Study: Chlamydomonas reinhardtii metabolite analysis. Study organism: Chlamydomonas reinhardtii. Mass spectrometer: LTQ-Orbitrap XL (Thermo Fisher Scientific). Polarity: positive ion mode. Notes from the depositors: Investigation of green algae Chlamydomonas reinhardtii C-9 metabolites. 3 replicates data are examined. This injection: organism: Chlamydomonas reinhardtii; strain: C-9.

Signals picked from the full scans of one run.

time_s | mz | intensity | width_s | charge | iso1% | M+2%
302 | 838.925 | 4.0e5 | 14 | 2 | 81 | -
302 | 890.939 | 3.8e5 | 11 | - | - | -
302 | 820.400 | 3.4e5 | 14 | - | - | -
302 | 411.954 | 3.3e5 | 8 | - | - | -
302 | 743.033 | 3.2e5 | 14 | - | - | -
302 | 1622.830 | 3.1e5 | 12 | - | - | -
302 | 1255.534 | 3.1e5 | 11 | - | - | -
302 | 415.949 | 3.1e5 | 11 | - | - | -
302 | 811.380 | 3.1e5 | 13 | - | - | -
302 | 612.819 | 2.8e5 | 11 | 2 | 78 | -
302 | 813.420 | 2.7e5 | 11 | - | - | -
302 | 609.299 | 2.7e5 | 13 | - | - | -
302 | 810.491 | 2.4e5 | 18 | - | - | -
302 | 810.365 | 2.3e5 | 15 | 2 | 101 | -
302 | 609.235 | 2.3e5 | 19 | - | - | -
307 | 163.133 | 3.0e5 | 11 | - | - | -
310 | 174.128 | 1.6e6 | 11 | - | - | -
310 | 170.096 | 7.0e5 | 11 | - | - | -
313 | 1146.754 | 6.0e5 | 13 | - | - | -
316 | 502.301 | 2.5e6 | 11 | 1 | 25 | -
316 | 469.280 | 1.8e6 | 9 | 1 | 23 | -
316 | 507.256 | 1.3e6 | 7 | 1 | 28 | -
316 | 504.316 | 8.8e5 | 9 | 1 | 24 | -
316 | 483.271 | 5.2e5 | 9 | - | - | -
316 | 262.114 | 5.0e5 | 11 | - | - | -
316 | 473.311 | 3.8e5 | 7 | - | - | -
316 | 509.272 | 3.7e5 | 12 | - | - | -
316 | 325.237 | 3.4e5 | 13 | - | - | -
316 | 1342.866 | 3.1e5 | 12 | 1 | 78 | -
316 | 487.290 | 3.0e5 | 11 | - | - | -
316 | 311.258 | 2.3e5 | 9 | - | - | -
318 | 474.379 | 4.5e8 | 6 | 1 | 29 | 5
318 | 496.363 | 1.9e8 | 6 | 1 | 31 | -
318 | 498.378 | 5.8e7 | 6 | 1 | 31 | -
318 | 734.593 | 3.6e7 | 9 | 1 | 50 | 9
318 | 500.394 | 3.3e7 | 9 | 1 | 31 | -
318 | 947.751 | 2.9e7 | 6 | 1 | 54 | 17
318 | 756.577 | 2.7e7 | 9 | 1 | 47 | -
318 | 969.735 | 2.1e7 | 6 | 1 | 61 | 23
318 | 472.363 | 2.0e7 | 6 | 1 | 31 | 12
318 | 494.347 | 1.9e7 | 6 | 1 | 29 | 5
318 | 732.577 | 1.3e7 | 9 | 1 | 48 | 2
318 | 704.546 | 1.1e7 | 9 | 1 | 43 | -
318 | 758.594 | 1.1e7 | 9 | 1 | 51 | 7
318 | 446.348 | 9.8e6 | 6 | 1 | 28 | -
318 | 726.530 | 6.7e6 | 9 | 1 | 50 | -
318 | 754.562 | 6.2e6 | 9 | 1 | 59 | -
318 | 706.562 | 6.1e6 | 9 | 1 | 42 | -
318 | 470.348 | 6.0e6 | 6 | 1 | 25 | -
318 | 468.332 | 5.9e6 | 8 | 1 | 25 | -
318 | 467.264 | 4.9e6 | 9 | 1 | 24 | -
318 | 991.720 | 4.3e6 | 6 | 1 | 59 | -
318 | 728.547 | 4.0e6 | 9 | 1 | 52 | -
318 | 710.593 | 3.8e6 | 9 | 1 | 44 | -
318 | 736.611 | 3.7e6 | 9 | 1 | 53 | -
318 | 730.562 | 3.5e6 | 9 | 1 | 43 | -
318 | 502.410 | 3.4e6 | 6 | 1 | 31 | -
318 | 967.720 | 3.0e6 | 6 | 1 | 62 | -
318 | 760.610 | 2.9e6 | 9 | 1 | 60 | 8
318 | 945.735 | 2.7e6 | 6 | 1 | 60 | -
318 | 1230.953 | 2.6e6 | 6 | 1 | 59 | -
318 | 488.394 | 2.3e6 | 6 | 1 | 31 | -
318 | 708.578 | 2.2e6 | 9 | 1 | 50 | -
318 | 738.625 | 1.7e6 | 9 | 1 | 49 | -
318 | 995.752 | 1.7e6 | 6 | - | - | -
318 | 460.363 | 1.5e6 | 6 | 1 | 30 | -
318 | 941.704 | 1.3e6 | 6 | - | - | -
318 | 323.222 | 1.2e6 | 9 | - | - | -
318 | 702.530 | 1.1e6 | 9 | 1 | 39 | -
318 | 1200.906 | 1.0e6 | 6 | - | - | -
318 | 456.365 | 1.0e6 | 6 | 1 | 49 | -
318 | 1228.937 | 9.0e5 | 6 | - | - | -
318 | 724.515 | 9.0e5 | 9 | 1 | 44 | -
318 | 628.478 | 7.9e5 | 6 | - | - | -
318 | 485.274 | 7.7e5 | 9 | - | - | -
318 | 1252.937 | 7.2e5 | 6 | - | - | -
318 | 514.410 | 6.6e5 | 6 | - | - | -
318 | 776.604 | 6.5e5 | 9 | 1 | 44 | -
318 | 676.515 | 6.2e5 | 9 | - | - | -
318 | 700.515 | 5.3e5 | 6 | - | - | -
318 | 798.588 | 5.2e5 | 6 | - | - | -
318 | 698.499 | 5.0e5 | 9 | - | - | -
318 | 486.379 | 4.8e5 | 6 | - | - | -
318 | 650.462 | 4.6e5 | 6 | - | - | -
318 | 696.483 | 4.4e5 | 6 | - | - | -
318 | 682.561 | 3.9e5 | 9 | - | - | -
318 | 752.547 | 3.9e5 | 9 | 1 | 47 | -
318 | 776.531 | 3.8e5 | 6 | - | - | -
318 | 572.415 | 3.7e5 | 6 | - | - | -
318 | 584.418 | 3.5e5 | 14 | - | - | -
318 | 762.627 | 3.5e5 | 9 | - | - | -
318 | 934.648 | 3.0e5 | 6 | 1 | 31 | -
318 | 585.452 | 2.8e5 | 14 | - | - | -
318 | 652.478 | 2.8e5 | 6 | - | - | -
320 | 466.316 | 7.8e6 | 8 | 1 | 32 | -
320 | 538.374 | 3.2e6 | 8 | 1 | 38 | -
320 | 1148.638 | 2.2e6 | 6 | 1 | 82 | 31
320 | 599.409 | 1.3e6 | 10 | 1 | 45 | 8
320 | 482.324 | 1.2e6 | 10 | 1 | 27 | -
320 | 949.649 | 1.2e6 | 6 | 1 | 51 | -
320 | 1170.623 | 8.8e5 | 6 | 1 | 76 | -
320 | 474.414 | 7.8e5 | 6 | - | - | -
320 | 960.544 | 6.8e5 | 6 | 1 | 60 | -
320 | 478.347 | 6.3e5 | 8 | - | - | -
320 | 971.634 | 5.3e5 | 6 | 1 | 62 | -
320 | 583.414 | 5.0e5 | 8 | - | - | -
320 | 704.434 | 4.6e5 | 8 | - | - | -
320 | 498.393 | 3.7e5 | 6 | - | - | -
320 | 518.345 | 3.4e5 | 18 | 1 | 31 | -
320 | 496.392 | 3.2e5 | 8 | - | - | -
320 | 587.467 | 3.1e5 | 8 | - | - | -
320 | 1052.549 | 2.6e5 | 11 | 2 | 146 | -
320 | 1575.068 | 2.6e5 | 8 | - | - | -
322 | 476.277 | 1.1e7 | 10 | 1 | 25 | -
322 | 675.266 | 3.3e6 | 8 | 1 | 49 | 9
322 | 454.293 | 2.3e6 | 8 | 1 | 22 | -
322 | 480.308 | 1.2e6 | 8 | 1 | 26 | -
322 | 1082.653 | 9.9e5 | 18 | 1 | 64 | 27
322 | 387.635 | 6.7e5 | 6 | - | - | -
322 | 951.547 | 4.7e5 | 6 | - | - | -
322 | 1104.637 | 4.1e5 | 18 | 1 | 69 | -
322 | 220.118 | 3.2e5 | 13 | - | - | -
322 | 643.240 | 2.6e5 | 8 | - | - | -
324 | 478.293 | 1.3e6 | 8 | 1 | 22 | -
324 | 388.642 | 8.6e5 | 11 | 2 | 34 | -
324 | 909.440 | 6.1e5 | 11 | 1 | 64 | -
324 | 474.262 | 5.0e5 | 8 | 1 | 24 | -
324 | 776.278 | 3.2e5 | 9 | 1 | 37 | -
324 | 498.259 | 2.2e5 | 9 | - | - | -
324 | 691.261 | 2.2e5 | 9 | 1 | 47 | -
326 | 516.316 | 2.3e6 | 12 | 1 | 28 | -
326 | 249.206 | 2.9e5 | 97 | 1 | 15 | -
334 | 661.251 | 5.5e5 | 16 | 1 | 44 | 10
334 | 553.261 | 2.8e5 | 95 | - | - | -
336 | 540.612 | 1.3e6 | 72 | 3 | 84 | -
336 | 190.071 | 3.4e5 | 11 | - | - | -
339 | 573.303 | 1.2e6 | 11 | 1 | 23 | -
339 | 555.293 | 4.6e5 | 11 | 1 | 25 | -
339 | 595.285 | 3.1e5 | 11 | 1 | 31 | -
339 | 313.274 | 2.8e5 | 11 | 1 | 20 | -
339 | 175.090 | 2.5e5 | 73 | - | - | -
339 | 195.088 | 2.3e5 | 151 | 1 | 7 | -
342 | 380.627 | 5.7e5 | 17 | 2 | 38 | -
342 | 760.247 | 2.2e5 | 17 | 1 | 34 | -
351 | 677.246 | 2.5e5 | 17 | 1 | 39 | -
354 | 672.416 | 2.8e6 | 17 | 1 | 35 | 7
354 | 655.390 | 2.2e6 | 17 | 1 | 34 | 6
354 | 677.372 | 1.8e6 | 17 | 1 | 33 | 7
354 | 637.379 | 8.6e5 | 17 | 1 | 33 | 5
354 | 475.326 | 5.1e5 | 17 | 1 | 23 | -
354 | 493.337 | 4.6e5 | 17 | - | - | -
354 | 1137.606 | 4.0e5 | 17 | 2 | 113 | -
354 | 347.172 | 3.4e5 | 17 | 2 | 28 | -
354 | 1326.799 | 3.1e5 | 12 | 1 | 58 | -
354 | 331.284 | 2.3e5 | 17 | 1 | 14 | -
360 | 653.374 | 5.4e5 | 15 | 1 | 33 | -
360 | 381.635 | 3.8e5 | 18 | 2 | 41 | -
362 | 670.401 | 6.1e5 | 18 | 1 | 33 | -
362 | 502.301 | 4.7e5 | 18 | 1 | 26 | -
362 | 675.356 | 3.6e5 | 18 | 1 | 37 | -
362 | 290.075 | 3.4e5 | 24 | 1 | 12 | 43
365 | 189.980 | 4.6e5 | 21 | - | - | -
369 | 651.359 | 2.4e5 | 15 | 1 | 24 | -
371 | 668.385 | 4.4e5 | 15 | 1 | 31 | -
371 | 673.341 | 2.7e5 | 15 | 1 | 31 | -
374 | 456.683 | 5.4e5 | 17 | 2 | 57 | -
377 | 171.149 | 1.3e6 | 63 | - | - | -
380 | 164.092 | 1.5e6 | 9 | - | - | -
380 | 464.681 | 1.2e6 | 20 | 2 | 56 | -
380 | 928.355 | 7.5e5 | 22 | 1 | 48 | 11
386 | 480.667 | 1.5e6 | 16 | 2 | 53 | -
386 | 408.259 | 4.9e5 | 16 | 1 | 15 | -
389 | 1120.330 | 1.2e6 | 21 | 3 | 180 | -
389 | 960.327 | 2.6e5 | 19 | 1 | 52 | -
389 | 489.672 | 2.4e5 | 16 | 2 | 45 | -
389 | 1689.006 | 2.2e5 | 24 | 1 | 72 | -
391 | 390.248 | 9.8e5 | 18 | 1 | 18 | -
394 | 1679.991 | 6.8e5 | 24 | 2 | 197 | -
396 | 164.092 | 4.6e7 | 10 | 1 | 0 | -
396 | 165.095 | 3.1e6 | 10 | - | - | -
399 | 164.095 | 8.1e5 | 21 | 1 | 21 | 103
399 | 165.090 | 2.3e5 | 10 | - | - | -
401 | 183.065 | 7.6e5 | 15 | 2 | 12 | -
401 | 1118.723 | 5.9e5 | 97 | 1 | 70 | -
401 | 264.607 | 4.6e5 | 13 | 2 | 19 | -
401 | 164.098 | 3.7e5 | 15 | - | - | -
401 | 164.084 | 3.0e5 | 13 | - | - | -
401 | 191.051 | 2.6e5 | 15 | 2 | 13 | -
404 | 164.092 | 1.0e8 | 10 | 1 | 0 | 1
404 | 165.095 | 6.7e6 | 18 | 1 | 2 | 1
404 | 171.149 | 2.5e6 | 31 | - | - | -
404 | 481.675 | 2.2e6 | 15 | 2 | 49 | -
404 | 962.342 | 6.8e5 | 13 | 1 | 46 | 9
404 | 175.076 | 6.2e5 | 15 | 2 | 12 | -
404 | 821.406 | 4.7e5 | 70 | 2 | 75 | -
409 | 216.044 | 1.5e6 | 16 | 1 | 8 | 4
417 | 205.064 | 7.7e5 | 20 | 1 | 7 | 3
423 | 199.180 | 2.7e5 | 88 | - | - | -
426 | 171.149 | 2.7e6 | 36 | 1 | 9 | -
426 | 187.126 | 5.6e5 | 74 | 1 | 9 | -
